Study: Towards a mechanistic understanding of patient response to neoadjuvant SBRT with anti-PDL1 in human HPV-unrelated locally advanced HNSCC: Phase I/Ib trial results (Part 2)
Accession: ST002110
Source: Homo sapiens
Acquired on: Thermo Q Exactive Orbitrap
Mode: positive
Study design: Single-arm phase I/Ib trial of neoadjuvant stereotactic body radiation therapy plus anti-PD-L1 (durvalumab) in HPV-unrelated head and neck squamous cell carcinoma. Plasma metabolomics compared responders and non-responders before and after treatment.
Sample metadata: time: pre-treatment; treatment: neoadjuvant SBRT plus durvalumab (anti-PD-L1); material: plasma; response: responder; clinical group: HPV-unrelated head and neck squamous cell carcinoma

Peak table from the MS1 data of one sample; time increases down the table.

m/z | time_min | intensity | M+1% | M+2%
227.079 | 0.69 | 4.4e5 | - | -
135.003 | 0.69 | 4.1e5 | - | -
195.123 | 0.69 | 3.6e5 | - | -
143.081 | 0.69 | 3.6e5 | - | -
180.065 | 0.69 | 3.5e5 | - | -
252.971 | 0.69 | 3.4e5 | - | -
338.150 | 0.69 | 3.2e5 | - | -
310.976 | 0.69 | 3.0e5 | - | -
479.002 | 0.69 | 2.8e5 | - | -
472.994 | 0.69 | 2.7e5 | - | -
170.118 | 0.69 | 2.6e5 | - | -
383.964 | 0.69 | 2.4e5 | - | -
119.085 | 0.69 | 2.4e5 | - | -
373.124 | 0.69 | 2.3e5 | - | -
378.079 | 0.69 | 2.2e5 | - | -
118.065 | 0.69 | 2.1e5 | - | -
233.113 | 0.69 | 2.0e5 | - | -
375.993 | 0.69 | 2.0e5 | - | -
134.045 | 0.69 | 2.0e5 | - | -
151.096 | 0.69 | 1.9e5 | - | -
210.050 | 0.69 | 1.9e5 | - | -
193.097 | 0.69 | 1.8e5 | - | -
275.109 | 0.69 | 1.8e5 | - | -
124.036 | 0.69 | 1.7e5 | - | -
387.970 | 0.69 | 1.3e5 | - | -
324.001 | 0.69 | 1.3e5 | - | -
227.102 | 0.69 | 1.2e5 | - | -
265.023 | 0.69 | 9.7e4 | - | -
386.972 | 0.69 | 9.4e4 | - | -
273.047 | 0.69 | 7.9e4 | - | -
181.072 | 0.70 | 4.9e5 | - | -
175.955 | 0.70 | 4.6e5 | - | -
261.131 | 0.70 | 4.1e5 | - | -
180.904 | 0.70 | 3.9e5 | - | -
140.011 | 0.70 | 3.5e5 | - | -
239.149 | 0.70 | 3.5e5 | - | -
155.107 | 0.70 | 3.2e5 | - | -
132.987 | 0.70 | 3.0e5 | - | -
158.922 | 0.70 | 2.9e5 | - | -
186.981 | 0.70 | 2.5e5 | - | -
405.946 | 0.70 | 2.5e5 | - | -
151.035 | 0.70 | 2.4e5 | - | -
235.180 | 0.70 | 2.2e5 | - | -
173.130 | 0.70 | 2.1e5 | - | -
258.979 | 0.70 | 2.0e5 | - | -
185.128 | 0.70 | 1.9e5 | - | -
285.192 | 0.70 | 1.9e5 | - | -
95.085 | 0.70 | 1.9e5 | - | -
305.156 | 0.70 | 1.8e5 | - | -
393.979 | 0.70 | 1.7e5 | - | -
181.026 | 0.70 | 1.6e5 | - | -
97.991 | 0.70 | 1.4e5 | - | -
154.990 | 0.70 | 1.3e5 | - | -
135.101 | 0.70 | 1.0e5 | - | -
447.932 | 0.71 | 1.2e5 | - | -
208.152 | 0.71 | 1.3e5 | - | -
102.535 | 0.71 | 9.7e4 | - | -
175.511 | 0.72 | 2.4e5 | - | -
368.994 | 0.72 | 1.8e5 | - | -
156.984 | 0.72 | 1.3e5 | - | -
162.055 | 0.72 | 1.3e5 | - | -
720.018 | 0.72 | 8.4e4 | - | -
173.916 | 0.72 | 7.7e4 | - | -
168.960 | 0.72 | 6.6e4 | - | -
75.080 | 0.72 | 6.0e4 | - | -
682.064 | 0.72 | 2.8e5 | - | -
339.037 | 0.72 | 2.3e5 | - | -
210.127 | 0.72 | 1.4e5 | - | -
348.013 | 0.72 | 1.4e5 | - | -
698.033 | 0.72 | 6.6e4 | - | -
974.154 | 0.72 | 6.2e4 | - | -
86.060 | 0.73 | 3.3e5 | - | -
201.984 | 0.73 | 7.8e4 | - | -
921.241 | 0.73 | 7.3e4 | - | -
114.073 | 0.73 | 6.0e4 | - | -
97.076 | 0.73 | 1.5e5 | - | -
464.223 | 0.73 | 1.5e5 | - | -
75.945 | 0.73 | 5.0e4 | - | -
392.981 | 0.74 | 1.8e5 | - | -
711.070 | 0.74 | 8.1e4 | - | -
192.069 | 0.74 | 7.2e4 | - | -
631.803 | 0.74 | 5.3e4 | - | -
283.175 | 0.74 | 1.2e5 | - | -
200.906 | 0.74 | 8.0e4 | - | -
329.095 | 0.74 | 6.9e4 | - | -
219.043 | 0.74 | 6.0e4 | - | -
235.169 | 0.74 | 4.7e4 | - | -
405.964 | 0.75 | 1.7e5 | - | -
213.147 | 0.75 | 9.3e4 | - | -
198.010 | 0.75 | 6.7e4 | - | -
148.043 | 0.75 | 6.1e4 | - | -
75.044 | 0.75 | 5.8e4 | - | -
181.999 | 0.75 | 5.0e4 | - | -
143.070 | 0.75 | 4.9e4 | - | -
191.102 | 0.75 | 1.8e5 | - | -
300.201 | 0.75 | 1.4e5 | - | -
417.962 | 0.75 | 1.2e5 | - | -
365.995 | 0.75 | 9.6e4 | - | -
155.003 | 0.75 | 9.5e4 | - | -
120.025 | 0.75 | 8.8e4 | - | -
344.228 | 0.75 | 7.9e4 | - | -
683.065 | 0.75 | 7.9e4 | - | -
680.060 | 0.75 | 5.6e4 | - | -
85.065 | 0.75 | 4.8e4 | - | -
465.968 | 0.76 | 1.6e5 | - | -
297.107 | 0.76 | 5.8e4 | - | -
96.044 | 0.76 | 5.6e4 | - | -
90.507 | 0.76 | 2.0e5 | - | -
203.103 | 0.76 | 1.6e5 | - | -
112.519 | 0.76 | 1.4e5 | - | -
124.036 | 0.76 | 1.4e5 | - | -
696.058 | 0.76 | 8.6e4 | - | -
332.048 | 0.76 | 6.7e4 | - | -
103.058 | 0.76 | 4.9e4 | - | -
161.064 | 0.77 | 2.4e5 | - | -
664.088 | 0.77 | 2.4e5 | - | -
623.136 | 0.77 | 1.9e5 | - | -
952.172 | 0.77 | 1.6e5 | 57 | -
663.090 | 0.77 | 1.6e5 | - | -
609.146 | 0.77 | 1.6e5 | - | -
263.087 | 0.77 | 1.3e5 | - | -
353.026 | 0.77 | 1.3e5 | - | -
877.279 | 0.77 | 1.2e5 | 41 | -
75.947 | 0.77 | 1.1e5 | - | -
675.078 | 0.77 | 9.1e4 | - | -
899.259 | 0.77 | 8.9e4 | - | -
644.108 | 0.77 | 8.9e4 | - | -
648.101 | 0.77 | 7.9e4 | - | -
429.022 | 0.77 | 7.2e4 | - | -
192.050 | 0.77 | 7.1e4 | - | -
631.128 | 0.77 | 6.5e4 | - | -
190.050 | 0.77 | 6.5e4 | - | -
199.180 | 0.77 | 5.6e4 | - | -
251.009 | 0.77 | 4.8e4 | - | -
660.081 | 0.78 | 4.1e5 | - | -
87.092 | 0.78 | 2.6e5 | - | -
88.039 | 0.78 | 2.6e5 | - | -
386.990 | 0.78 | 2.0e5 | - | -
146.044 | 0.78 | 1.8e5 | - | -
139.018 | 0.78 | 1.5e5 | - | -
186.539 | 0.78 | 1.1e5 | - | -
133.069 | 0.78 | 1.0e5 | - | -
363.997 | 0.78 | 8.4e4 | - | -
647.102 | 0.78 | 6.8e4 | - | -
388.020 | 0.78 | 5.6e4 | - | -
685.072 | 0.78 | 5.5e4 | - | -
208.039 | 0.78 | 5.2e4 | - | -
163.075 | 0.78 | 4.6e4 | - | -
379.990 | 0.78 | 2.0e5 | - | -
318.060 | 0.78 | 1.3e5 | - | -
82.537 | 0.78 | 1.3e5 | - | -
153.993 | 0.78 | 5.0e4 | - | -
482.971 | 0.78 | 4.8e4 | - | -
150.058 | 0.79 | 4.8e5 | - | -
382.988 | 0.79 | 3.4e5 | - | -
217.979 | 0.79 | 2.3e5 | - | -
168.983 | 0.79 | 1.9e5 | - | -
165.055 | 0.79 | 1.9e5 | - | -
81.520 | 0.79 | 1.5e5 | - | -
238.952 | 0.79 | 1.1e5 | - | -
676.075 | 0.79 | 1.0e5 | - | -
419.959 | 0.79 | 9.9e4 | - | -
145.097 | 0.79 | 9.0e4 | - | -
214.988 | 0.79 | 7.1e4 | - | -
415.032 | 0.79 | 6.5e4 | - | -
90.091 | 0.79 | 5.9e4 | - | -
145.980 | 0.79 | 4.7e4 | - | -
165.956 | 0.79 | 4.1e4 | - | -
651.090 | 0.79 | 3.9e4 | - | -
169.006 | 0.79 | 3.4e4 | - | -
236.957 | 0.79 | 2.6e5 | - | -
384.994 | 0.79 | 2.5e5 | - | -
385.991 | 0.79 | 2.4e5 | - | -
210.009 | 0.79 | 2.4e5 | - | -
372.994 | 0.79 | 2.1e5 | - | -
108.023 | 0.79 | 1.8e5 | - | -
99.092 | 0.79 | 1.7e5 | - | -
299.104 | 0.79 | 1.4e5 | - | -
661.085 | 0.79 | 1.2e5 | - | -
89.071 | 0.79 | 1.2e5 | - | -
387.989 | 0.79 | 8.9e4 | - | -
468.977 | 0.79 | 8.4e4 | - | -
406.976 | 0.79 | 7.7e4 | - | -
129.102 | 0.79 | 6.3e4 | - | -
94.045 | 0.80 | 3.1e5 | - | -
674.076 | 0.80 | 2.8e5 | - | -
132.531 | 0.80 | 2.7e5 | - | -
135.003 | 0.80 | 2.0e5 | - | -
177.087 | 0.80 | 1.6e5 | - | -
112.519 | 0.80 | 1.4e5 | - | -
352.016 | 0.80 | 1.4e5 | - | -
665.088 | 0.80 | 1.2e5 | - | -
159.113 | 0.80 | 6.2e4 | - | -
219.976 | 0.80 | 6.2e4 | - | -
101.107 | 0.80 | 5.1e4 | - | -
162.034 | 0.80 | 3.8e4 | - | -
163.039 | 0.80 | 3.8e4 | - | -
234.133 | 0.80 | 3.4e4 | - | -
934.198 | 0.80 | 1.2e5 | - | -
634.105 | 0.80 | 9.5e4 | - | -
107.518 | 0.80 | 8.2e4 | - | -
171.006 | 0.80 | 7.7e4 | - | -
72.044 | 0.80 | 5.6e4 | - | -
587.193 | 0.80 | 5.0e4 | - | -
70.013 | 0.80 | 4.7e4 | - | -
641.108 | 0.81 | 4.7e5 | - | -
117.102 | 0.81 | 4.4e5 | - | -
106.086 | 0.81 | 2.0e5 | - | -
134.039 | 0.81 | 1.9e5 | - | -
355.011 | 0.81 | 1.5e5 | - | -
646.101 | 0.81 | 1.1e5 | - | -
120.025 | 0.81 | 8.8e4 | - | -
87.055 | 0.81 | 8.3e4 | - | -
334.082 | 0.81 | 7.4e4 | - | -
131.118 | 0.81 | 5.2e4 | - | -
85.078 | 0.81 | 3.8e4 | - | -
930.190 | 0.81 | 3.4e5 | 44 | 14
369.041 | 0.81 | 1.2e5 | - | -
132.983 | 0.81 | 7.4e4 | - | -
956.177 | 0.81 | 5.1e4 | - | -
75.044 | 0.81 | 4.9e4 | - | -
171.959 | 0.81 | 4.0e4 | - | -
736.077 | 0.82 | 9.2e4 | - | -
357.008 | 0.82 | 6.6e4 | - | -
933.197 | 0.82 | 6.5e4 | - | -
172.004 | 0.83 | 9.0e4 | - | -
175.985 | 0.83 | 7.4e4 | - | -
140.082 | 0.83 | 4.7e4 | - | -
447.991 | 0.83 | 1.3e5 | - | -
112.519 | 0.83 | 9.4e4 | - | -
692.019 | 0.83 | 3.2e4 | - | -
443.986 | 0.84 | 2.8e5 | 17 | -
106.520 | 0.84 | 2.2e5 | - | -
116.107 | 0.84 | 1.8e5 | - | -
130.988 | 0.84 | 1.5e5 | - | -
629.105 | 0.84 | 1.3e5 | 43 | -
353.009 | 0.84 | 1.3e5 | - | -
129.980 | 0.84 | 9.0e4 | - | -
131.985 | 0.84 | 8.9e4 | - | -
636.104 | 0.84 | 8.8e4 | - | -
694.019 | 0.84 | 8.3e4 | - | -
176.983 | 0.84 | 7.7e4 | - | -
434.991 | 0.84 | 7.7e4 | - | -
446.993 | 0.84 | 6.4e4 | - | -
406.030 | 0.84 | 5.1e4 | - | -
133.101 | 0.84 | 4.4e4 | - | -
649.100 | 0.84 | 3.6e4 | - | -
355.043 | 0.84 | 3.5e4 | - | -
134.118 | 0.85 | 1.0e5 | - | -
640.106 | 0.85 | 7.9e4 | - | -
205.126 | 0.85 | 7.2e4 | - | -
148.988 | 0.85 | 5.7e4 | - | -
699.022 | 0.85 | 5.5e4 | - | -
199.169 | 0.85 | 4.7e4 | - | -
128.071 | 0.85 | 3.2e4 | - | -
186.993 | 0.86 | 7.1e4 | - | -
227.200 | 0.86 | 3.1e4 | - | -
130.978 | 0.86 | 1.3e5 | - | -
168.102 | 0.86 | 1.1e5 | - | -
79.018 | 0.86 | 6.2e4 | - | -
118.050 | 0.86 | 5.3e4 | - | -
179.093 | 0.86 | 4.8e4 | - | -
150.058 | 0.87 | 4.5e5 | - | -
133.032 | 0.87 | 1.3e5 | - | -
127.075 | 0.87 | 6.3e4 | - | -
174.034 | 0.87 | 5.9e4 | - | -
127.964 | 0.87 | 4.4e4 | - | -
210.061 | 0.87 | 4.4e5 | - | -
113.071 | 0.87 | 1.5e5 | - | -
193.034 | 0.87 | 1.1e5 | - | -
107.019 | 0.87 | 8.1e4 | - | -
202.029 | 0.87 | 7.8e4 | - | -
230.009 | 0.87 | 6.7e4 | - | -
127.979 | 0.87 | 6.5e4 | - | -
189.980 | 0.87 | 6.1e4 | - | -
162.076 | 0.87 | 5.8e4 | - | -
175.024 | 0.87 | 5.7e4 | - | -
335.978 | 0.87 | 5.5e4 | - | -
147.029 | 0.87 | 4.7e4 | - | -
124.097 | 0.87 | 4.1e4 | - | -
246.055 | 0.87 | 3.8e4 | - | -
126.055 | 0.87 | 3.8e4 | - | -
359.007 | 0.87 | 3.6e4 | - | -
165.055 | 0.88 | 4.5e5 | - | -
229.012 | 0.88 | 3.6e5 | - | -
187.985 | 0.88 | 1.9e5 | - | -
123.044 | 0.88 | 1.7e5 | - | -
205.029 | 0.88 | 1.6e5 | - | -
231.007 | 0.88 | 1.2e5 | - | -
147.044 | 0.88 | 9.2e4 | - | -
192.069 | 0.88 | 8.9e4 | - | -
220.051 | 0.88 | 5.9e4 | - | -
538.035 | 0.88 | 5.4e4 | - | -
132.035 | 0.88 | 3.1e4 | - | -
158.081 | 0.88 | 5.2e4 | - | -
532.987 | 0.88 | 4.1e4 | - | -
128.071 | 0.88 | 4.0e4 | - | -
533.985 | 0.88 | 3.7e4 | - | -
195.930 | 0.88 | 3.6e4 | - | -
708.038 | 0.89 | 8.0e4 | - | -
169.097 | 0.89 | 5.5e4 | - | -
213.941 | 0.89 | 5.4e4 | - | -
196.928 | 0.89 | 4.8e4 | - | -
69.070 | 0.89 | 4.6e4 | - | -
417.962 | 0.89 | 4.3e4 | - | -
127.039 | 0.89 | 3.9e4 | - | -
363.997 | 0.89 | 3.7e4 | - | -
302.019 | 0.90 | 3.1e5 | - | -
219.047 | 0.90 | 3.0e5 | - | -
695.017 | 0.90 | 1.8e5 | 35 | -
348.013 | 0.90 | 1.3e5 | - | -
96.515 | 0.90 | 8.3e4 | - | -
173.080 | 0.90 | 4.4e4 | - | -
143.931 | 0.90 | 3.2e4 | - | -
88.039 | 0.90 | 1.5e5 | - | -
185.988 | 0.90 | 9.0e4 | - | -
214.946 | 0.90 | 4.4e4 | - | -
223.096 | 0.90 | 3.4e4 | - | -
131.082 | 0.91 | 3.2e5 | - | -
363.036 | 0.91 | 2.2e5 | - | -
115.086 | 0.91 | 1.4e5 | - | -
127.123 | 0.91 | 7.2e4 | - | -
98.096 | 0.91 | 5.4e4 | - | -
109.101 | 0.91 | 4.5e4 | - | -
127.968 | 0.91 | 4.0e4 | - | -
92.071 | 0.91 | 4.0e4 | - | -
289.981 | 0.91 | 7.0e4 | - | -
252.943 | 0.91 | 5.4e4 | - | -
182.014 | 0.91 | 5.3e4 | - | -
692.018 | 0.91 | 4.5e4 | - | -
716.022 | 0.91 | 3.6e4 | - | -
344.014 | 0.92 | 4.8e5 | 11 | -
237.954 | 0.92 | 2.3e5 | - | -
175.013 | 0.92 | 2.1e5 | - | -
142.967 | 0.92 | 5.5e4 | - | -
101.011 | 0.92 | 4.9e4 | - | -
122.060 | 0.92 | 4.8e4 | - | -
117.066 | 0.92 | 3.8e4 | - | -
137.964 | 0.92 | 3.7e4 | - | -
121.023 | 0.92 | 3.2e4 | - | -
172.977 | 0.92 | 3.5e5 | - | -
139.075 | 0.92 | 9.2e4 | - | -
113.060 | 0.92 | 7.7e4 | - | -
141.102 | 0.92 | 7.3e4 | - | -
119.049 | 0.92 | 4.9e4 | - | -
168.123 | 0.94 | 5.0e4 | - | -
151.096 | 0.95 | 1.9e5 | - | -
351.019 | 0.95 | 1.6e5 | - | -
176.010 | 0.95 | 8.6e4 | - | -
477.104 | 0.95 | 7.1e4 | - | -
214.939 | 0.95 | 5.0e4 | - | -
125.529 | 0.95 | 4.2e4 | - | -
227.200 | 0.95 | 3.0e4 | - | -
214.003 | 0.95 | 8.7e4 | - | -
139.112 | 0.95 | 3.4e4 | - | -
353.045 | 0.96 | 3.4e4 | - | -
121.028 | 0.96 | 3.3e4 | - | -
174.012 | 0.96 | 3.1e4 | - | -
175.511 | 0.96 | 1.9e5 | - | -
370.023 | 0.96 | 1.5e5 | - | -
393.001 | 0.96 | 8.5e4 | - | -
100.014 | 0.97 | 1.4e5 | - | -
103.050 | 0.97 | 1.4e5 | - | -
143.118 | 0.97 | 1.1e5 | - | -
391.283 | 0.97 | 7.2e4 | - | -
122.547 | 0.97 | 6.6e4 | - | -
127.075 | 0.97 | 6.1e4 | - | -
111.092 | 0.97 | 6.1e4 | - | -
100.087 | 0.97 | 5.4e4 | - | -
520.956 | 0.97 | 4.3e4 | - | -
159.084 | 0.97 | 4.1e4 | - | -
324.001 | 0.97 | 4.0e4 | - | -
153.938 | 0.97 | 3.8e4 | - | -
154.050 | 0.97 | 3.6e4 | - | -
326.937 | 0.97 | 3.5e4 | - | -
115.095 | 0.97 | 3.3e4 | - | -
97.040 | 0.97 | 3.2e4 | - | -
162.149 | 0.97 | 8.5e4 | - | -
101.011 | 0.97 | 5.9e4 | - | -
127.087 | 0.97 | 3.8e4 | - | -
130.123 | 0.97 | 3.8e4 | - | -
483.982 | 0.97 | 3.1e4 | - | -
273.931 | 0.98 | 5.6e4 | - | -
73.065 | 0.98 | 4.8e4 | - | -
124.978 | 0.98 | 3.7e4 | - | -
100.039 | 1.00 | 6.3e4 | - | -
196.045 | 1.00 | 3.5e4 | - | -
111.055 | 1.01 | 4.8e4 | - | -
199.169 | 1.01 | 4.1e4 | - | -
220.051 | 1.01 | 3.8e4 | - | -
128.107 | 1.01 | 6.2e4 | - | -
157.994 | 1.01 | 5.5e4 | - | -
187.931 | 1.01 | 5.2e4 | - | -
117.980 | 1.01 | 5.2e4 | - | -
235.025 | 1.01 | 4.6e4 | - | -
102.066 | 1.01 | 4.0e4 | - | -
199.180 | 1.01 | 3.5e4 | - | -
155.933 | 1.01 | 3.5e4 | - | -
275.053 | 1.01 | 3.2e4 | - | -
359.007 | 1.01 | 2.8e4 | - | -
